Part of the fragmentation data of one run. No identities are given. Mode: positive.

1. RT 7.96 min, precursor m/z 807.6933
184.0728:0.04
359.2600:0.01
361.2749:0.01
387.2837:0.01
388.2970:0.02
420.3216:0.01
533.4037:0.01
594.6149:0.01
624.5800:0.01
624.6091:0.02
624.6290:0.06
666.5710:0.01
666.5931:0.01
669.4938:0.01
748.5085:0.01
748.5650:0.01
748.6155:0.20
807.6891:1.00

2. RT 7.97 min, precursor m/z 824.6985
184.0734:0.08
640.5995:0.14
641.6023:0.52
764.5900:0.16
765.5954:1.00
822.0417:0.03

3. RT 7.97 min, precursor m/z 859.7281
184.0729:0.44
387.2867:0.02
640.5907:0.04
641.6005:0.47
764.5873:0.05
765.5908:0.34
765.6176:0.11
800.4899:0.03
800.5377:0.03
800.6415:0.03
801.6830:0.95
824.6252:0.02
824.6690:0.23
830.1252:0.03
859.7182:1.00

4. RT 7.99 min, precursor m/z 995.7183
184.0728:0.13
801.6813:1.00
995.7076:0.27

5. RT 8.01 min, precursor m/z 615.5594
313.2712:0.04
314.2736:0.05
314.2886:0.03
315.2808:0.11
316.2880:0.04
340.2940:0.11
341.2939:0.12
341.3259:0.03
342.2970:0.09
578.5398:0.03
578.5651:0.02
579.5217:0.11
579.5505:0.03
580.5273:1.00
598.5463:0.04
615.5575:0.28

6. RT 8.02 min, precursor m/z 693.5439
295.1976:0.01
321.2111:0.13
377.2320:0.01
377.2477:0.01
633.4715:0.13
691.3528:0.01
693.5376:1.00

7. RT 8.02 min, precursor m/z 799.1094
217.0166:0.54
393.0326:0.04
411.0463:1.00
587.0362:0.06
587.0687:0.06
605.0785:0.26
605.1116:0.02
781.0777:0.04
799.1050:0.19

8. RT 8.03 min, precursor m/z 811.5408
184.0735:0.89
185.0772:0.06
217.0172:0.45
262.2530:0.08
263.2560:0.05
613.6057:0.12
617.1985:0.03
617.5079:1.00
628.5362:0.05
630.6221:0.09
631.6214:0.34
649.6277:0.03
649.6589:0.03
670.6193:0.04
752.5764:0.03
752.6006:0.04
793.6760:0.71

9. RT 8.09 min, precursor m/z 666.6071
340.2948:0.15
366.3048:0.12
553.3326:0.19
554.3418:0.19
631.5146:0.05
631.5574:0.36
648.6553:0.05
666.6136:1.00

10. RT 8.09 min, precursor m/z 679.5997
59.0632:0.63
60.0482:0.02
602.5978:0.04
603.5955:0.11
679.5935:1.00

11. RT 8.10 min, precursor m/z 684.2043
195.0371:0.01
207.0309:0.03
221.0846:0.05
267.0118:0.03
281.0482:0.06
295.1039:0.01
341.0155:0.15
341.0307:0.08
355.0703:0.15
401.0073:0.01
429.0895:0.32
489.9512:0.02
579.5289:0.01
684.2030:1.00

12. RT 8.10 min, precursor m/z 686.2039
147.0636:0.02
207.0352:0.04
223.0915:0.01
269.0017:0.06
281.0475:0.05
282.0510:0.02
341.0179:0.11
343.0170:0.16
355.0654:0.04
356.0629:0.09
394.0367:0.09
429.0977:0.16
430.0976:0.06
431.0923:0.11
627.9854:0.02
686.2023:1.00

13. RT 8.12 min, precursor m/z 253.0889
59.0646:0.43
88.9377:0.04
114.9529:0.03
116.9688:0.83
134.9803:0.07
152.9895:0.03
195.0364:1.00
253.0882:0.07

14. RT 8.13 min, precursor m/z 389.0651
116.9689:0.34
134.9791:0.04
195.0362:1.00
371.0540:0.17
389.0661:0.06

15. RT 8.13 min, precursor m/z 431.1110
116.9680:0.21
134.9770:0.06
195.0361:0.71
237.0830:1.00
431.1165:0.13

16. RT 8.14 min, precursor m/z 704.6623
59.0628:0.21
184.0747:0.35
185.0741:0.06
650.6199:0.09
704.6615:1.00

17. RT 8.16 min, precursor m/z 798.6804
184.0724:0.08
250.2477:0.04
264.2691:0.16
354.3755:0.02
600.6022:0.15
602.6927:0.03
618.6186:0.49
636.6244:0.05
739.6089:0.03
780.6667:1.00
796.1613:0.03
798.6870:0.95

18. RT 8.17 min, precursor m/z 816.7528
125.0002:0.05
184.0737:1.00
185.0762:0.32
798.6899:0.13
814.1125:0.12

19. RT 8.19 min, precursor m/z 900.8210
86.0982:0.12
184.0715:0.04
198.0889:0.05
695.6315:0.06
717.6112:0.21
829.7121:0.10
841.6052:1.00
897.8083:0.03

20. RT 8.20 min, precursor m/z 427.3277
86.0967:0.09
118.9218:0.05
136.9339:0.03
162.9496:0.14
184.0727:0.03
185.1187:0.08
222.0183:0.09
264.2743:0.22
406.3320:0.20
418.3231:0.57
427.3296:1.00

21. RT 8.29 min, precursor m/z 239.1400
84.0861:0.08
98.9762:0.02
105.0359:0.19
116.9669:0.15
116.9748:0.02
117.9699:0.07
118.9757:0.10
127.0507:0.06
152.0734:0.21
155.0458:0.23
163.0742:0.15
163.0875:0.06
170.0839:0.15
197.0412:0.14
197.0940:0.44
197.1360:0.19
239.1396:1.00

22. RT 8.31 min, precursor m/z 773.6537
184.0732:0.09
185.0736:0.03
264.2674:0.03
392.3863:0.05
614.6173:0.22
614.6451:0.02
632.6296:0.64
712.5967:0.03
755.6475:0.14
755.6715:0.04
773.6448:1.00

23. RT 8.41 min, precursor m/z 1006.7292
116.9666:0.10
184.0741:0.19
195.0359:0.59
264.2730:0.10
282.2803:0.81
310.3056:0.08
359.2176:0.09
599.5133:0.11
614.6266:0.15
627.5295:1.00
632.6215:0.11
671.6203:0.08
794.6747:0.43
812.6197:0.99
812.6999:0.26
921.6729:0.18
946.6222:0.09
989.8234:0.10

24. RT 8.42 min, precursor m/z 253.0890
59.0641:0.41
88.9396:0.02
114.9517:0.04
116.9687:0.74
134.9790:0.06
152.9895:0.03
195.0360:1.00
253.0886:0.10

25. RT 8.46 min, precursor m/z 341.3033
57.0763:0.02
69.0711:0.02
259.0585:0.11
341.3025:1.00

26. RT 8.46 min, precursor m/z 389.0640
116.9688:0.32
134.9787:0.05
152.9892:0.02
195.0363:1.00
371.0543:0.18
389.0625:0.05

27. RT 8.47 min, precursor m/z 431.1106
116.9683:0.19
134.9799:0.03
195.0362:0.64
237.0835:1.00
431.1082:0.08

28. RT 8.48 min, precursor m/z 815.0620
184.0728:0.05
232.9854:0.03
324.9064:0.05
340.9051:0.02
427.0113:0.55
445.0229:0.05
603.0292:1.00
619.0626:0.02
621.0395:0.92
634.6451:0.04
652.6521:0.04
671.6028:0.04
797.0568:0.65
815.0675:0.41

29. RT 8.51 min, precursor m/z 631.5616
95.0903:0.01
121.1022:0.02
247.2414:0.02
251.2581:0.02
253.2693:0.02
262.2528:0.08
263.2595:0.06
264.2680:0.41
264.3040:0.02
265.2719:0.31
281.2656:0.03
282.2787:0.04
283.2834:0.07
293.2942:0.01
601.6053:0.07
613.6088:0.23
629.6293:0.01
631.5650:1.00

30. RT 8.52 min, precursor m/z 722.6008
59.0741:0.01
135.1151:0.04
184.0697:0.02
257.2362:0.04
282.2778:0.06
319.2278:0.08
369.3484:0.64
662.5080:0.04
687.5781:0.14
722.6039:1.00

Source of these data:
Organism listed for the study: Homo sapiens/Rattus norvegicus
Study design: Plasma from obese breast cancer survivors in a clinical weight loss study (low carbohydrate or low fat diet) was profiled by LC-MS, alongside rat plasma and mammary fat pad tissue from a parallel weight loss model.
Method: QTOF positive mode
Title: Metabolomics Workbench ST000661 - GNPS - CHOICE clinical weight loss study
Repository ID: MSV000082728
